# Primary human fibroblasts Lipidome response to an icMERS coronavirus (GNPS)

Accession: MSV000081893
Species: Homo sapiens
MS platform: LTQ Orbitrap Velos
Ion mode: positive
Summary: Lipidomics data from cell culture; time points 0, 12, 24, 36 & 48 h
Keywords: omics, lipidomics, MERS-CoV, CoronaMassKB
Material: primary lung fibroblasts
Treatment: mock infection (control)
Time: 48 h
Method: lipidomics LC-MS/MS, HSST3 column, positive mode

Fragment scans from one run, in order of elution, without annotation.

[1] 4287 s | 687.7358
large (above 20% of base peak): 669.8342
medium (5-20%): 165.1832,351.3703,407.4540,421.4706,430.2349,431.1693,432.1649,491.6587,519.7018,533.6860,547.7051,561.8544,575.7218,589.8417,603.8254,617.7793,629.7006,631.9000,660.8843,670.7020
small (below 5%): 179.1527,193.2162,207.1230,267.2995,281.2869,323.3931,418.4969,429.0691,433.2480,599.8552,613.8035,627.6061,651.7897,668.7770

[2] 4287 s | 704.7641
large (above 20% of base peak): 284.2697,686.8112,687.8256
medium (5-20%): 184.0348,380.4690,563.7253,579.4678,644.7964,646.6780,668.9022,669.8444,674.9079,685.8553,688.4723
small (below 5%): 453.3323,606.7000,645.7080,662.8398,673.8777,675.9614

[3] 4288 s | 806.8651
large (above 20% of base peak): 184.0731
medium (5-20%): 185.0775,788.8596
small (below 5%): 146.9825,640.6801

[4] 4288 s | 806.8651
large (above 20% of base peak): 772.0551,788.9437,789.9473
medium (5-20%): 184.0947,535.6666,746.7280,747.7783,748.8479,754.0751,760.9205,771.1444
small (below 5%): 444.6590,640.7888,682.8351,701.8691,731.0798,735.7963,749.7874,763.8300,778.8550

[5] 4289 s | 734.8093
large (above 20% of base peak): 716.0341,717.0790,717.9442
medium (5-20%): 184.0411,367.2573
small (below 5%): 356.4387

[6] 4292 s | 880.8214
large (above 20% of base peak): 577.7190,578.6835,579.6653,580.6671,581.6777,606.7195,607.6915,863.9933
medium (5-20%): 552.6528,553.6599,605.6997
small (below 5%): 551.6631,863.0558

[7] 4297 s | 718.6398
large (above 20% of base peak): 369.3855,370.4041,371.3652,577.6425,700.8237,701.7810
medium (5-20%): 351.3206,683.8682,699.8875
small (below 5%): 184.0440,340.4052,660.7627

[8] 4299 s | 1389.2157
large (above 20% of base peak): 753.9614,754.8406,763.8488,764.8843,765.8622,780.0519,781.9937,786.0394,1302.6997,1330.3625,1372.5961
medium (5-20%): 737.9675,738.9037,762.8018,767.9390,769.9125,782.9102,783.8417,785.1118,787.8248,793.7782,830.0375,954.0791,1218.4553,1274.6516,1290.6554,1305.3046,1314.5868,1316.5963,1325.2585,1329.1851,1331.5846,1332.6298,1371.5022,1374.1661,1382.6747

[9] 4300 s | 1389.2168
large (above 20% of base peak): 754.9154,762.8876,764.9264,766.0780,778.8262,1370.5221,1371.5247
medium (5-20%): 640.0398,735.8916,736.9047,761.8160,767.0024,782.7660,785.0084,786.8722,792.9167,806.7703,977.2347,1005.3297,1055.2491,1080.7463,1107.3495,1188.6592,1228.8693,1257.7393,1283.0104,1289.9166,1294.3416,1301.3717,1302.6055,1310.0818,1324.1991,1327.5632,1345.6953,1353.4189,1372.5452

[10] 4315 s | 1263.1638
large (above 20% of base peak): 652.6878,1204.3540,1233.9630,1246.4971
medium (5-20%): 562.7189,583.7407,600.3134,638.7327,653.7054,656.6416,666.6573,682.0446,687.7876,1009.9764,1029.2965,1071.1420,1164.5225,1176.6162,1206.4395
small (below 5%): 359.8528,621.9879,630.8405,639.6863,702.6823,830.0577,935.2338,1011.6226,1062.3491,1076.4081,1078.0714,1136.4960,1141.2435,1149.2184,1157.0558,1190.5333,1216.7048

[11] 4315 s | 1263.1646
large (above 20% of base peak): 548.8790,638.7230,652.7990,653.7930,654.7523,680.8569,686.7104,1057.7262,1075.0106,1128.5033,1203.5078,1233.2278,1245.3229,1246.4780
medium (5-20%): 294.3145,300.2902,443.9946,445.4557,586.9612,601.7622,610.8051,624.7936,628.9240,639.8637,651.5171,667.8092,720.7787,820.0836,894.9608,982.2002,1024.4706,1049.3444,1073.1520,1122.1132,1150.0618,1188.8657

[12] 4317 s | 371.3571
large (above 20% of base peak): 135.0932,136.0939,147.1407,148.0894,149.1208,150.1004,161.1002,162.1155,163.1956,176.1354,177.1730,189.1843,190.1725,191.1741,204.2015,205.2397,206.2198,216.1755,217.2389,221.2439,231.2497,234.2082,235.1975,243.2466,244.3096,245.2379,249.2951,258.2567,259.2277,261.2711,273.2674,274.3392,275.2910,288.2902,289.2732,315.3799

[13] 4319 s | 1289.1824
large (above 20% of base peak): 487.2309,488.3478,544.3644,652.8386,653.7720,668.0320,678.9237,679.7419,680.8036,681.8258,682.7513,709.3525,712.7177,713.7070,725.4761,908.2246,1090.1185,1091.1698,1158.2820,1165.1665,1202.4348,1208.6534,1210.0181,1230.5015,1231.4830,1232.4789,1246.5020,1254.2507,1271.3270,1272.5382,1281.7954
medium (5-20%): 880.8789,1188.2723,1204.3064,1273.9246,1274.6643

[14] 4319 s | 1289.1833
large (above 20% of base peak): 431.2817,543.3892,652.7703,653.7640,678.8934,680.7148,682.0570,682.8350,706.7386,725.6743,907.8274,1090.0061,1270.6165,1271.4685,1272.3921
medium (5-20%): 419.9928,487.3042,666.7089,684.6331,685.8743,710.7667,759.6039,880.1907,904.1741,913.2014,981.3418,997.8043,998.9048,1045.4271,1067.1257,1097.9216,1189.0698,1193.3723,1200.7764,1229.4053,1259.3979

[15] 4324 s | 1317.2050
large (above 20% of base peak): 680.6981,708.8715,736.7922,1299.4863,1300.4127
medium (5-20%): 523.7001,678.6341,681.7994,682.8215,694.7584,696.7919,706.8877,709.7832,710.8246,711.8436,712.8514,714.6075,720.8981,728.8951,734.8172,739.9373,740.8325,756.9350,959.3732,1228.8857,1257.7937,1273.7064,1281.6824,1287.2476,1308.4830
small (below 5%): 582.8890,638.7040,1014.0568,1016.1130,1243.4701,1280.4210

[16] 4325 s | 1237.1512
large (above 20% of base peak): 1178.3353,1220.3792
medium (5-20%): 610.5710,611.8179,639.0428,813.9547,1090.7888,1124.2382,1130.3369,1150.4307,1176.8241,1180.4497,1183.2577,1192.4685,1202.4591,1208.1587,1221.4132
small (below 5%): 424.9211,626.0320,653.0591,698.0924,819.9775,894.5847,922.1898,947.9525,951.7999,1023.0765,1064.3734,1073.3795,1096.5679,1110.2936,1163.8204,1175.6500,1179.5511,1203.9132,1206.5795

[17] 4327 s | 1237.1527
large (above 20% of base peak): 1177.4229,1218.9872,1219.6759
medium (5-20%): 611.0907,625.6177,626.6667,652.7758,653.8282,654.7454,676.4858,787.9552,832.7860,901.0151,904.0841,936.9573,982.0499,983.7094,1005.2222,1011.4008,1019.5554,1104.9752,1105.5985,1133.4750,1135.4413,1150.6622,1173.6255,1179.5566,1185.1558,1191.4354,1193.7356,1205.5344,1220.4315
small (below 5%): 576.8088,750.0518,764.4425,957.3497

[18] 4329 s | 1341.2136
large (above 20% of base peak): 730.8970,734.7324,736.8419,737.9045,738.8495,764.9526,765.8945,1195.6489,1253.5107,1281.4270,1283.4064,1323.4303
medium (5-20%): 549.5533,570.6206,582.5881,594.7875,617.5880,638.7928,662.8528,688.0438,692.9033,709.1240,716.8567,731.6674,739.6653,758.8577,766.8984,776.9502,1060.6628,1082.3865,1234.4312,1251.3184,1293.8562,1297.3693,1324.4718,1325.4176

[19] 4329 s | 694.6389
large (above 20% of base peak): 369.4319,370.4224,371.4206,676.7940,677.7853
medium (5-20%): 356.4323
small (below 5%): 327.3073,566.7816,630.8784,659.8438,662.9218

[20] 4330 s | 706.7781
large (above 20% of base peak): 688.8871,689.9327
medium (5-20%): 184.0344,671.8114
small (below 5%): 580.5724,660.9189,687.8268

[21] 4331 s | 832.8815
large (above 20% of base peak): 184.0733
medium (5-20%): 185.0766,538.5911,758.8435
small (below 5%): 109.1011,198.9224,216.8855,227.1532,250.1472,267.2766,376.2063,396.3600,436.6880,442.0613,474.4255,564.5308,700.7328,787.1676,814.8796

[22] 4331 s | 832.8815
large (above 20% of base peak): 798.0029,814.9943,816.0010
medium (5-20%): 355.1704,538.7780,758.9386,780.0038
small (below 5%): 356.2406,503.2529,772.9279,796.9392,798.9153,814.1998

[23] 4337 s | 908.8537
large (above 20% of base peak): 579.6724,605.7545,606.7260,607.6999,608.7001,609.7084,635.7402
medium (5-20%): 578.6700,580.7046,581.6766,633.7831,634.7319,891.1606,892.0229
small (below 5%): 552.6550,553.6514,577.6847

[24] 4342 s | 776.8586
large (above 20% of base peak): 759.0450,759.9375
small (below 5%): 370.4157,392.3343,757.9364

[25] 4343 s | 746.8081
large (above 20% of base peak): 184.0732,746.8115
medium (5-20%): 97.1010,109.1011,123.1168
small (below 5%): 95.0857,111.1174,151.1492,340.3585,728.7811

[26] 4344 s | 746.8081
large (above 20% of base peak): 184.0844,605.6796,728.8661,729.8588
medium (5-20%): 370.3866,371.4495,547.4076,686.7173,688.8333,711.9575
small (below 5%): 379.4471,604.8332,648.8782,659.7798,690.8918,700.8798,704.9674,710.9318,716.8088,718.8585,730.5657

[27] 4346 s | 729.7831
large (above 20% of base peak): 711.9213
medium (5-20%): 421.4751,491.6746,505.6743,519.7328,533.6698,547.7591,575.7632,603.8368,645.8656,659.8292,671.7867,673.9832,693.8741,702.9301,710.9077,712.8082
small (below 5%): 165.2160,207.2138,253.2457,267.3340,309.3470,323.3966,365.4450,433.5148,463.6571,561.7625,589.8151,611.8279,617.8464,631.9094,655.8275,687.8195

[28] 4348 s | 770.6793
large (above 20% of base peak): 629.6902,637.8928,638.9011,639.9160,752.9430,753.8646
medium (5-20%): 752.0345
small (below 5%): 637.0660,710.8436,712.8615,734.9380,735.9290

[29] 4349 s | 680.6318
large (above 20% of base peak): 282.3156,338.3780,356.3882,357.3914,492.5487,520.5819,590.6594
medium (5-20%): 109.0996,111.1175,151.9561,212.0261,296.3319,303.2797,310.3476,323.3300,324.3350,325.3409,339.3807,358.3950,366.4112,550.3068,604.6666,606.6970

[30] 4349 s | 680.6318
large (above 20% of base peak): 369.4555,492.7402,520.7085,590.8865,662.1358,662.7446,663.6907
medium (5-20%): 370.2673,521.7573,522.7766,534.7108,576.8658,593.6776,604.7497,606.7853,620.7302,621.7800,622.6760,623.6534,624.6959,634.7729,636.6982,644.6103,645.7691,652.8345,664.4750
small (below 5%): 493.7733,549.6313,568.5479,582.6893,583.7104,592.7879,594.5992,603.8022,638.7089,671.5970

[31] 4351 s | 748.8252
large (above 20% of base peak): 184.0731,748.8269
medium (5-20%): 272.2949,300.3262,356.3877
small (below 5%): 185.0769,244.2631,268.3005,282.3158,296.3312,328.3565,385.2719,730.8196

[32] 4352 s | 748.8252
large (above 20% of base peak): 381.3391,730.8815,731.9260
medium (5-20%): 184.1223,244.2634,364.3221,607.6292,714.1094
small (below 5%): 385.4216,688.6821,690.8442,732.7891

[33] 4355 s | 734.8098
large (above 20% of base peak): 717.0286,717.9242
medium (5-20%): 184.0574
small (below 5%): 715.9069

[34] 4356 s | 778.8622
large (above 20% of base peak): 761.0490,761.9484
medium (5-20%): 387.3683,392.2740,743.8336,760.2981
small (below 5%): 356.4178,408.3430,409.3668

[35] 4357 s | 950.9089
large (above 20% of base peak): 184.0730,311.2939
medium (5-20%): 95.0856,109.1009,121.1009,123.1166,125.1331,137.1327,149.1324,312.2965,637.7136,649.6115,894.7856,932.9690
small (below 5%): 97.1009,103.1075,106.9025,136.1068,240.9987,260.7964,314.2412,397.1646,452.6895,471.3335,564.1134,664.6057,664.6895,694.7630,828.4496

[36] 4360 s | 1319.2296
large (above 20% of base peak): 481.9641,612.0393,682.7146,702.6177,709.0128,709.9241,736.8659,737.7271,958.4099,960.1663,1020.1841,1104.0563,1199.8755,1213.6021,1260.6090,1273.5597,1278.2506,1279.6294,1285.5422,1293.2957,1302.6666
medium (5-20%): 452.4683,605.1161,656.3844,720.0865,780.3126,813.1295,837.9708,932.2024,973.6511,1120.7858,1121.4661,1180.4354,1236.2025,1276.7152,1303.4326

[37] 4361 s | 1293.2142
large (above 20% of base peak): 638.6095,653.7421,666.6089,682.8954,708.9510,709.7915,710.8412,1040.0306,1042.0599,1082.0961,1138.3149,1233.4894,1275.4500
medium (5-20%): 297.8830,377.0466,460.5136,668.7806,680.8279,682.2289,684.6809,696.7070,737.3368,907.1237,925.3066,1007.2495,1013.3351,1037.5493,1040.8474,1090.6407,1156.5800,1163.3628,1215.4789,1232.6656,1234.5509,1271.3325,1274.5833

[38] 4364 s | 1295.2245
large (above 20% of base peak): 682.8279,1042.9879,1083.1672,1177.6169,1235.5554,1249.4292,1277.4202
medium (5-20%): 640.6931,654.7970,666.7841,667.6405,710.6823,734.7458,736.8641,790.9043,908.2349,911.0115,928.0604,936.8788,956.2720,970.9967,1075.6367,1086.5986,1099.9995,1118.4114,1151.3263,1165.9315,1212.4285,1231.6992,1237.3126,1241.4753,1250.3071,1251.0039,1257.7233,1265.3112,1278.0741

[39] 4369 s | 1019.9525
large (above 20% of base peak): 369.3495,649.7725,651.7569,689.7488,731.8275,737.7955,1002.1708
medium (5-20%): 363.4294,635.7689,637.8433,663.7101,677.7110,691.8479,697.8458,703.7639,717.8496,723.9318,743.8976,757.8910,785.9500,800.0276,811.9727,908.0116,1001.2247,1003.1421
small (below 5%): 355.4285,370.4336,483.4970,623.8003,655.7454,695.7367,705.8153,759.9226,771.8735,797.9277,825.9883

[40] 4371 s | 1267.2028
large (above 20% of base peak): 639.6344,680.7630,1205.6583,1207.3531,1249.6519
medium (5-20%): 552.6748,607.8170,638.4229,678.6583,679.6750,692.9384,699.0695,708.8066,713.0944,742.4685,768.1403,780.0548,858.1223,887.4397,978.6078,1014.9058,1015.6558,1037.0968,1049.4041,1078.8779,1159.4712,1173.5107,1189.2930,1193.7129,1231.4658,1235.3807,1237.3885,1247.3873,1248.9272,1250.5481,1257.8026
